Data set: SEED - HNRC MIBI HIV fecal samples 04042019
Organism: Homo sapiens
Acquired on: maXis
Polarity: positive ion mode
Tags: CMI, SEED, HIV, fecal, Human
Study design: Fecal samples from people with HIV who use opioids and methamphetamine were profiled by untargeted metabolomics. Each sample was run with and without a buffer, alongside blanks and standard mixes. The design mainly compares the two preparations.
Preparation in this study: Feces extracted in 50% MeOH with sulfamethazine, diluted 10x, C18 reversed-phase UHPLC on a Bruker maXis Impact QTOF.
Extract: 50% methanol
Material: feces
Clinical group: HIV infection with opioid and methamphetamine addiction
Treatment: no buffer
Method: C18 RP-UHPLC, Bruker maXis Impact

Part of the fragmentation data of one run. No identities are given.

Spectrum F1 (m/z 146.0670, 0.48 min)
m/z:
146.067, 144.079, 144.056, 143.070, 129.043, 128.057, 127.053, 126.045, 118.071, 117.068, 116.058, 115.053, 103.053, 92.057, 91.053, 77.037
RA:
0.02, 0.05, 0.08, 0.02, 0.03, 0.09, 0.67, 0.11, 0.03, 0.30, 0.18, 1.00, 0.15, 0.04, 0.43, 0.05

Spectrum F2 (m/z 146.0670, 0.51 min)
m/z:
146.066, 144.078, 144.056, 143.070, 129.044, 128.058, 127.053, 126.045, 118.073, 117.069, 116.058, 115.053, 105.043, 103.053, 92.057, 91.053, 77.037
RA:
0.02, 0.03, 0.07, 0.03, 0.02, 0.08, 0.70, 0.12, 0.05, 0.31, 0.18, 1.00, 0.02, 0.15, 0.04, 0.45, 0.04

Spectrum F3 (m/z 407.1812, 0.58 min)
m/z:
407.179, 348.165, 347.159, 246.114, 245.113, 227.100, 209.089, 198.096, 197.090, 185.092, 180.095, 179.082, 167.083, 163.076, 161.069, 155.062, 145.063, 121.061, 118.071, 117.069, 115.053, 112.048
RA:
0.64, 0.06, 0.05, 0.06, 0.39, 0.21, 0.10, 0.05, 0.15, 0.11, 0.05, 0.18, 0.04, 0.11, 0.08, 0.04, 0.26, 0.07, 0.20, 1.00, 0.05, 0.05

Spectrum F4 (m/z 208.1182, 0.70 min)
m/z:
208.119, 176.091, 162.089, 155.060, 150.074, 146.062, 137.064, 136.061, 128.048, 119.034, 117.067, 115.053, 95.086, 88.037, 73.063
RA:
0.16, 0.06, 0.03, 0.04, 0.04, 0.03, 0.03, 1.00, 0.06, 0.13, 0.11, 0.04, 0.04, 0.03, 0.04

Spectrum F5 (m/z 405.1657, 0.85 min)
m/z:
405.166, 340.158, 283.104, 243.096, 227.099, 225.085, 209.083, 177.064, 165.066, 163.077, 146.067, 145.064, 121.064, 117.068, 115.052
RA:
0.37, 0.06, 0.05, 0.32, 0.07, 0.14, 0.05, 0.14, 0.10, 0.11, 0.05, 0.11, 0.12, 1.00, 0.05

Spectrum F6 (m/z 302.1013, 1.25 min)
m/z:
286.166, 268.155, 250.142, 232.133, 196.133, 166.120, 163.075, 155.059, 154.121, 146.070, 145.063, 140.033, 123.024, 122.022, 121.065, 118.073, 117.069, 115.053, 114.055, 112.038, 97.025, 94.028
RA:
0.07, 0.03, 0.10, 0.03, 0.05, 0.06, 0.03, 0.02, 0.10, 0.03, 0.16, 0.23, 0.02, 0.45, 0.04, 0.11, 1.00, 0.13, 0.02, 0.07, 0.02, 0.07

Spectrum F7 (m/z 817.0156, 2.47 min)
m/z:
424.000, 422.998, 422.004, 421.000, 420.006, 419.003, 240.981, 238.984, 223.016, 221.018
RA:
0.02, 0.21, 0.10, 0.87, 0.13, 1.00, 0.05, 0.09, 0.03, 0.11

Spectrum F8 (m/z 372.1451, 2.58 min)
m/z:
372.145, 211.075, 210.074, 209.094, 180.061, 179.055, 145.064, 121.065, 118.073, 117.068, 115.051, 91.053
RA:
0.51, 0.09, 0.64, 0.05, 0.05, 0.29, 0.26, 0.09, 0.07, 1.00, 0.08, 0.05

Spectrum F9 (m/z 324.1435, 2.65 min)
m/z:
228.102, 225.126, 204.101, 182.098, 181.096, 174.092, 168.068, 164.089, 163.085, 162.091, 155.058, 147.100, 146.068, 145.065, 138.091, 135.091, 132.080, 129.069, 126.088, 117.068, 97.028, 84.079
RA:
0.05, 0.04, 0.08, 0.13, 1.00, 0.18, 0.04, 0.07, 0.76, 0.11, 0.04, 0.04, 0.04, 0.12, 0.09, 0.11, 0.05, 0.11, 0.06, 0.34, 0.04, 0.04

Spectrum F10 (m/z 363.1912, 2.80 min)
m/z:
363.191, 361.231, 345.182, 337.208, 333.140, 315.171, 285.161, 202.124, 201.122, 184.116, 183.111, 165.101, 153.099, 145.063, 139.087, 137.105, 123.089, 117.069, 110.082
RA:
1.00, 0.03, 0.05, 0.02, 0.02, 0.02, 0.03, 0.04, 0.31, 0.03, 0.10, 0.06, 0.06, 0.03, 0.04, 0.03, 0.03, 0.21, 0.03

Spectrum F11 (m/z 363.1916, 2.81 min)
m/z:
363.190, 361.232, 361.174, 345.181, 343.168, 325.154, 249.108, 202.124, 201.123, 183.110, 165.104, 153.096, 148.072, 145.064, 137.108, 136.073, 120.081, 117.069, 115.052
RA:
1.00, 0.04, 0.08, 0.04, 0.05, 0.04, 0.05, 0.06, 0.42, 0.13, 0.05, 0.04, 0.04, 0.08, 0.04, 0.05, 0.06, 0.30, 0.07

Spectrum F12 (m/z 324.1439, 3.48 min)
m/z:
266.132, 216.101, 175.092, 174.090, 165.064, 162.089, 146.068, 145.063, 132.082, 129.068, 117.069
RA:
0.02, 0.14, 0.09, 1.00, 0.03, 0.09, 0.06, 0.15, 0.03, 0.05, 0.12

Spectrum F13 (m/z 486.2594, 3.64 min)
m/z:
484.306, 439.228, 344.166, 343.164, 287.133, 278.138, 260.128, 201.085, 182.081, 181.099, 180.102, 174.093, 173.123, 164.072, 163.074, 162.091, 145.064, 136.076, 129.101, 120.080, 117.069, 110.071
RA:
0.09, 0.05, 0.11, 0.11, 0.06, 0.05, 0.07, 0.05, 0.12, 0.16, 1.00, 0.06, 0.05, 0.41, 0.60, 0.30, 0.35, 0.04, 0.05, 0.08, 0.37, 0.05

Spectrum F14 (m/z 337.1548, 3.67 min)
m/z:
271.130, 182.081, 174.089, 166.089, 165.075, 164.070, 145.063, 136.075, 130.070, 129.069, 117.069
RA:
0.04, 0.15, 0.34, 0.04, 0.11, 1.00, 0.14, 0.36, 0.07, 0.10, 0.09

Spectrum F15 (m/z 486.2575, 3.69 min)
m/z:
486.264, 484.305, 344.169, 343.165, 325.158, 260.125, 218.115, 200.107, 187.145, 182.082, 181.102, 180.101, 171.116, 164.071, 163.075, 162.091, 145.064, 121.064, 120.079, 118.070, 117.068, 91.054
RA:
0.04, 0.04, 0.11, 0.62, 0.05, 0.04, 0.04, 0.04, 0.03, 0.11, 0.12, 1.00, 0.03, 0.26, 0.58, 0.21, 0.57, 0.03, 0.04, 0.03, 0.42, 0.03

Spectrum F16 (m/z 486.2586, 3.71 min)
m/z:
484.296, 438.296, 344.168, 343.165, 325.118, 201.161, 182.079, 181.105, 180.101, 173.131, 165.075, 164.072, 163.075, 162.091, 156.074, 145.100, 145.063, 136.075, 120.081, 117.068, 110.069, 105.071
RA:
0.14, 0.07, 0.15, 0.76, 0.07, 0.03, 0.07, 0.12, 1.00, 0.04, 0.04, 0.24, 0.50, 0.24, 0.10, 0.05, 0.58, 0.04, 0.05, 0.37, 0.03, 0.03

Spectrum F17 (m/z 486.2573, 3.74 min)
m/z:
484.300, 438.297, 343.167, 266.137, 202.086, 192.098, 182.097, 182.076, 181.097, 180.101, 175.093, 174.090, 164.072, 163.075, 162.089, 156.079, 146.068, 145.064, 136.071, 129.069, 117.068, 110.070
RA:
0.17, 0.04, 0.22, 0.13, 0.09, 0.05, 0.03, 0.04, 0.40, 0.39, 0.13, 1.00, 0.10, 0.26, 0.15, 0.04, 0.06, 0.29, 0.03, 0.07, 0.22, 0.05

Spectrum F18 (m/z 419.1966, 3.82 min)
m/z:
419.196, 259.141, 258.131, 257.128, 239.116, 197.104, 163.075, 155.058, 145.064, 121.064, 118.072, 117.069, 115.053, 107.059, 95.059
RA:
1.00, 0.06, 0.20, 0.98, 0.05, 0.02, 0.04, 0.03, 0.15, 0.09, 0.10, 0.73, 0.04, 0.02, 0.05

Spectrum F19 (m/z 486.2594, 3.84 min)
m/z:
484.301, 350.138, 349.140, 346.148, 345.143, 304.117, 289.120, 182.081, 181.103, 180.101, 168.064, 164.071, 163.075, 162.091, 146.066, 145.064, 144.078, 138.091, 136.074, 118.071, 117.069, 110.069
RA:
0.06, 0.03, 0.09, 0.03, 0.16, 0.03, 0.05, 0.15, 0.12, 1.00, 0.06, 0.23, 0.47, 0.21, 0.07, 0.53, 0.03, 0.07, 0.06, 0.03, 0.41, 0.03

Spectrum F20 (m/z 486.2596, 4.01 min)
m/z:
484.313, 346.146, 345.143, 324.140, 323.139, 305.142, 285.125, 253.196, 182.082, 181.105, 180.101, 168.099, 164.070, 163.074, 162.090, 161.070, 146.066, 145.064, 138.093, 120.078, 117.069, 115.054
RA:
0.04, 0.05, 0.37, 0.07, 0.49, 0.05, 0.04, 0.04, 0.04, 0.19, 1.00, 0.05, 0.26, 0.65, 0.35, 0.06, 0.08, 0.62, 0.04, 0.06, 0.50, 0.04

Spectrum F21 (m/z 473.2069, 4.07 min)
m/z:
473.205, 413.187, 313.146, 312.142, 311.139, 303.166, 293.121, 210.110, 180.103, 163.074, 162.077, 161.070, 149.071, 145.064, 120.080, 118.070, 117.069
RA:
1.00, 0.04, 0.02, 0.14, 0.63, 0.01, 0.02, 0.02, 0.03, 0.04, 0.02, 0.02, 0.04, 0.04, 0.01, 0.03, 0.20

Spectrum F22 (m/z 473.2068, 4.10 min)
m/z:
473.208, 471.191, 453.200, 339.197, 324.143, 312.144, 311.138, 164.072, 163.078, 162.077, 149.070, 145.063, 129.102, 121.062, 118.071, 117.069, 86.096
RA:
1.00, 0.04, 0.03, 0.03, 0.03, 0.08, 0.60, 0.05, 0.03, 0.03, 0.08, 0.09, 0.02, 0.04, 0.04, 0.17, 0.03

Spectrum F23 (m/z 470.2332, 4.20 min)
m/z:
431.276, 346.150, 345.144, 327.141, 317.145, 211.147, 210.113, 126.094, 117.069
RA:
0.04, 0.27, 1.00, 0.05, 0.04, 0.04, 0.05, 0.05, 0.17

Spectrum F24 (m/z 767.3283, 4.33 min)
m/z:
767.337, 765.407, 765.365, 764.330, 639.241, 560.211, 559.207, 533.226, 439.185, 352.086, 351.086, 326.107, 325.106, 307.098, 293.079, 235.107, 209.128, 192.102, 180.101, 163.075, 129.104, 121.027
RA:
0.20, 0.08, 0.08, 0.09, 0.07, 0.13, 0.19, 0.15, 0.10, 0.18, 0.69, 0.14, 0.80, 0.24, 0.16, 1.00, 0.81, 0.20, 0.11, 0.08, 0.11, 0.72

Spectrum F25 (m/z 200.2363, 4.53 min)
m/z:
200.236, 116.142
RA:
1.00, 0.20

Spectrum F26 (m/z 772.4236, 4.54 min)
m/z:
772.428, 770.414, 769.401, 646.336, 645.332, 587.328, 574.311, 573.310, 521.252, 520.246, 497.274, 343.165, 318.180, 316.166, 300.171, 276.176, 275.175, 273.159, 258.160, 162.091, 150.090, 126.090
RA:
1.00, 0.66, 0.03, 0.02, 0.04, 0.02, 0.03, 0.05, 0.05, 0.02, 0.02, 0.02, 0.06, 0.01, 0.04, 0.02, 0.07, 0.02, 0.05, 0.01, 0.02, 0.04

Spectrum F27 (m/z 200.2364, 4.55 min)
m/z:
200.236, 116.142
RA:
1.00, 0.28

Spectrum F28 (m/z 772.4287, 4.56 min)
m/z:
772.429, 770.414, 769.399, 646.329, 645.332, 587.317, 573.305, 521.250, 520.241, 497.273, 343.166, 319.184, 318.181, 300.170, 276.179, 275.174, 273.160, 258.160, 163.074, 129.101, 126.090, 86.094
RA:
1.00, 0.50, 0.04, 0.02, 0.02, 0.02, 0.06, 0.03, 0.03, 0.02, 0.03, 0.02, 0.08, 0.05, 0.02, 0.10, 0.02, 0.04, 0.02, 0.02, 0.03, 0.02

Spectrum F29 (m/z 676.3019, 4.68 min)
m/z:
676.302, 658.298, 640.305, 498.199, 497.206, 433.200, 432.202, 431.196, 283.135, 282.136, 214.086, 187.140, 136.074, 129.101
RA:
1.00, 0.14, 0.04, 0.04, 0.07, 0.06, 0.15, 0.49, 0.04, 0.07, 0.05, 0.04, 0.04, 0.09

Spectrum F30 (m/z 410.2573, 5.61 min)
m/z:
357.277, 356.263, 355.263, 337.252, 327.258, 310.265, 309.958, 309.258, 270.028, 268.035, 250.021, 248.027, 233.058, 215.170, 201.159, 199.147, 175.147, 173.130, 161.131, 149.129, 146.103, 145.100
RA:
0.26, 0.43, 0.80, 0.33, 0.23, 0.47, 0.20, 1.00, 0.27, 0.25, 0.29, 0.26, 0.21, 0.21, 0.24, 0.38, 0.23, 0.26, 0.41, 0.32, 0.24, 0.48

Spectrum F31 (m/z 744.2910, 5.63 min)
m/z:
437.191, 431.274, 415.278, 414.268, 413.267, 412.256, 411.249, 409.247, 120.083
RA:
0.07, 0.03, 0.06, 0.29, 1.00, 0.06, 0.13, 0.02, 0.02

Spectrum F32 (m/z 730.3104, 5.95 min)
m/z:
433.297, 417.290, 416.285, 415.281, 414.269, 413.265, 357.280
RA:
0.04, 0.04, 0.27, 1.00, 0.05, 0.18, 0.03

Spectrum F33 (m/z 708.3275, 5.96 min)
m/z:
415.288, 373.273, 359.286, 358.281, 357.278, 355.264, 339.269, 337.253, 321.260, 318.026, 316.033, 272.046, 252.032, 247.168, 246.011, 244.014, 243.207, 237.075, 232.015, 221.152, 149.131, 147.114
RA:
0.05, 0.07, 0.06, 0.32, 1.00, 0.10, 0.08, 0.08, 0.08, 0.04, 0.14, 0.08, 0.04, 0.06, 0.05, 0.05, 0.08, 0.06, 0.04, 0.04, 0.06, 0.04

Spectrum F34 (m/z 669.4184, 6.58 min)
m/z:
669.420, 666.458
RA:
1.00, 0.02

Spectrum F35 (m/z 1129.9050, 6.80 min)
m/z:
361.301, 360.297, 359.294, 342.286, 341.283, 323.273, 263.200, 249.185, 245.225, 237.184, 223.168, 209.152, 195.137, 191.178, 177.162, 169.123, 163.146, 149.131
RA:
0.03, 0.26, 1.00, 0.04, 0.13, 0.06, 0.02, 0.04, 0.03, 0.02, 0.02, 0.03, 0.03, 0.02, 0.03, 0.02, 0.03, 0.03

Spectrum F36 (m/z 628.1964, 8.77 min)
m/z:
625.034, 429.088, 371.099, 359.024, 357.065, 356.073, 355.070, 341.020, 300.060, 299.060, 297.080, 286.010, 285.009, 283.049, 282.052, 281.054, 267.001, 264.269, 225.042, 224.064, 223.063, 207.031
RA:
0.10, 0.09, 0.23, 0.11, 0.25, 0.37, 1.00, 0.24, 0.09, 0.23, 0.09, 0.15, 0.27, 0.09, 0.10, 0.28, 0.30, 0.09, 0.11, 0.12, 0.49, 0.11

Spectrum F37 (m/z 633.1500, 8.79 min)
m/z:
633.148, 431.091, 357.070, 356.073, 355.076, 287.002, 281.049, 225.044, 224.065, 223.062
RA:
1.00, 0.02, 0.08, 0.04, 0.03, 0.02, 0.03, 0.03, 0.03, 0.03

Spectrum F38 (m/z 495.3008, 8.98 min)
m/z:
495.301, 184.890
RA:
1.00, 0.04

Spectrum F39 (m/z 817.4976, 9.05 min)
m/z:
817.496, 796.659, 664.495, 663.491, 646.486, 645.484, 638.597, 636.625, 634.616, 618.607, 617.611, 616.604, 604.595, 601.494, 554.540, 282.279, 266.278, 265.271, 264.268, 252.272, 184.073, 133.085
RA:
1.00, 0.06, 0.12, 0.21, 0.16, 0.36, 0.07, 0.07, 0.10, 0.06, 0.11, 0.13, 0.05, 0.07, 0.08, 0.13, 0.06, 0.09, 0.37, 0.06, 0.09, 0.07

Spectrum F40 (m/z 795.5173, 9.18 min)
m/z:
792.516, 781.687, 780.667, 737.521, 624.503, 623.500, 618.620, 413.295, 400.289, 399.284, 395.293, 382.280, 381.275, 299.258, 294.241, 282.277, 265.270, 264.269, 260.052, 237.222, 173.021, 145.060
RA:
0.09, 0.07, 0.15, 0.07, 0.20, 0.42, 0.16, 0.07, 0.14, 0.80, 0.08, 0.22, 1.00, 0.11, 0.08, 0.09, 0.15, 0.99, 0.13, 0.16, 0.11, 0.87

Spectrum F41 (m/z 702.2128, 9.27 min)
m/z:
659.481, 658.478, 566.550, 561.500, 560.502, 430.087, 429.085, 371.100, 360.027, 359.027, 357.068, 356.068, 355.069, 342.016, 341.014, 334.272, 299.063, 285.010, 281.050, 266.999, 223.062, 149.044
RA:
0.14, 0.51, 1.00, 0.18, 0.49, 0.11, 0.20, 0.13, 0.12, 0.25, 0.14, 0.30, 0.86, 0.13, 0.16, 0.18, 0.28, 0.21, 0.24, 0.15, 0.37, 0.15

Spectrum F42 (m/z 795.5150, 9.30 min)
m/z:
781.675, 780.680, 624.508, 623.499, 618.619, 600.607, 538.520, 413.294, 400.287, 399.286, 383.281, 382.280, 381.274, 299.257, 282.279, 265.270, 264.269, 260.049, 252.269, 237.221, 173.022, 145.059
RA:
0.09, 0.20, 0.26, 0.55, 0.14, 0.14, 0.12, 0.08, 0.30, 0.93, 0.09, 0.18, 0.71, 0.14, 0.11, 0.20, 0.96, 0.23, 0.12, 0.08, 0.15, 1.00

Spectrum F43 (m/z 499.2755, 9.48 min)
m/z:
499.274, 284.805, 232.132, 184.891
RA:
1.00, 0.03, 0.05, 0.06

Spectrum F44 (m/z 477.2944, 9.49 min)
m/z:
366.171, 365.168, 327.112, 310.104, 309.106, 271.055, 254.045, 253.041, 147.115
RA:
0.11, 0.32, 0.05, 0.09, 0.68, 0.04, 0.21, 1.00, 0.07

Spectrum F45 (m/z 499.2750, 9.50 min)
m/z:
499.274, 232.135, 184.886, 97.100
RA:
1.00, 0.09, 0.03, 0.03

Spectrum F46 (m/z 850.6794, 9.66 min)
m/z:
850.678, 848.660, 685.649, 684.639, 681.483, 667.646, 666.644, 656.634, 283.283, 282.280, 264.265
RA:
1.00, 0.02, 0.02, 0.01, 0.01, 0.03, 0.02, 0.01, 0.01, 0.02, 0.02

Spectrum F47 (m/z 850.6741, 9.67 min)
m/z:
850.677, 848.656, 688.634, 685.659, 681.484, 667.646, 666.641, 656.634, 649.628, 301.299, 292.301, 282.279, 264.268
RA:
1.00, 0.01, 0.01, 0.02, 0.02, 0.04, 0.01, 0.01, 0.01, 0.01, 0.02, 0.01, 0.01

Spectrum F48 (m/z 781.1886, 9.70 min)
m/z:
781.190, 645.551, 606.620, 520.510, 431.077, 429.087, 416.042, 373.099, 372.100, 371.098, 359.076, 357.067, 356.069, 355.066, 343.019, 342.028, 341.019, 299.069, 285.007, 284.291, 283.054, 281.051
RA:
1.00, 0.01, 0.01, 0.02, 0.01, 0.02, 0.01, 0.03, 0.02, 0.02, 0.01, 0.05, 0.05, 0.04, 0.01, 0.01, 0.01, 0.02, 0.02, 0.02, 0.01, 0.02

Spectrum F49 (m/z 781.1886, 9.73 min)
m/z:
781.190, 777.534, 646.558, 645.547, 604.616, 539.516, 538.520, 521.513, 520.505, 505.109, 429.085, 372.103, 357.067, 356.066, 355.071, 281.050, 264.264, 223.064, 149.046
RA:
1.00, 0.02, 0.02, 0.04, 0.02, 0.02, 0.03, 0.04, 0.06, 0.02, 0.02, 0.03, 0.07, 0.04, 0.05, 0.04, 0.06, 0.02, 0.03

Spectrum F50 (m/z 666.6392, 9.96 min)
m/z:
666.636, 664.480, 663.601, 653.626, 652.632, 649.645, 648.626, 647.614, 646.614, 628.608, 495.265, 318.304, 300.289, 284.813, 283.274, 282.280, 265.266, 264.268, 252.270, 247.245, 109.099
RA:
0.09, 0.07, 0.07, 0.08, 0.05, 0.13, 0.24, 0.05, 0.09, 0.11, 0.05, 0.15, 0.29, 0.08, 0.07, 0.43, 0.19, 1.00, 0.21, 0.05, 0.06

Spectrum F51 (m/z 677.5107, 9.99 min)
m/z:
677.511, 675.574, 674.596, 659.501, 591.483, 590.476, 539.521, 538.519, 436.283, 435.287, 326.312, 262.254
RA:
1.00, 0.04, 0.08, 0.06, 0.05, 0.09, 0.10, 0.31, 0.03, 0.11, 0.05, 0.05

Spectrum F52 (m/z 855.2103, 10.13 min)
m/z:
855.208, 853.684, 852.687, 851.677, 445.121, 431.088, 429.095, 373.099, 371.103, 359.028, 358.066, 357.072, 356.069, 355.069, 342.023, 341.013, 299.063, 285.011, 282.052, 281.049, 224.065, 223.059
RA:
1.00, 0.03, 0.10, 0.18, 0.03, 0.03, 0.04, 0.05, 0.05, 0.05, 0.06, 0.11, 0.16, 0.17, 0.03, 0.06, 0.05, 0.05, 0.03, 0.05, 0.04, 0.05

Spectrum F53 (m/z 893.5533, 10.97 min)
m/z:
893.559, 617.270, 616.267, 615.258, 614.249, 583.232, 570.263, 555.238, 542.250, 541.249, 540.247, 539.241
RA:
0.27, 0.02, 0.07, 0.21, 0.02, 0.03, 0.02, 0.03, 0.02, 0.08, 0.32, 1.00

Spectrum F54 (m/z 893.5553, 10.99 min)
m/z:
893.559, 616.263, 615.260, 614.249, 541.247, 540.248, 539.244, 539.171
RA:
0.40, 0.09, 0.23, 0.03, 0.06, 0.47, 1.00, 0.03

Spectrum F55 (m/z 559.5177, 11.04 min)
m/z:
559.515, 557.497
RA:
1.00, 0.25

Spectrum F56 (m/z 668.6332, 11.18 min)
m/z:
668.637, 666.935, 665.420, 650.621, 287.197, 283.283, 282.280, 226.944
RA:
1.00, 0.05, 0.04, 0.05, 0.12, 0.05, 0.25, 0.04

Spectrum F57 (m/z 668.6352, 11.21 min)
m/z:
668.638, 651.617, 284.280, 283.273, 282.279
RA:
1.00, 0.05, 0.04, 0.06, 0.23

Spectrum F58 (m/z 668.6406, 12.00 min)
m/z:
668.636, 651.649, 650.637, 283.274, 282.277, 264.268
RA:
1.00, 0.07, 0.09, 0.07, 0.33, 0.09
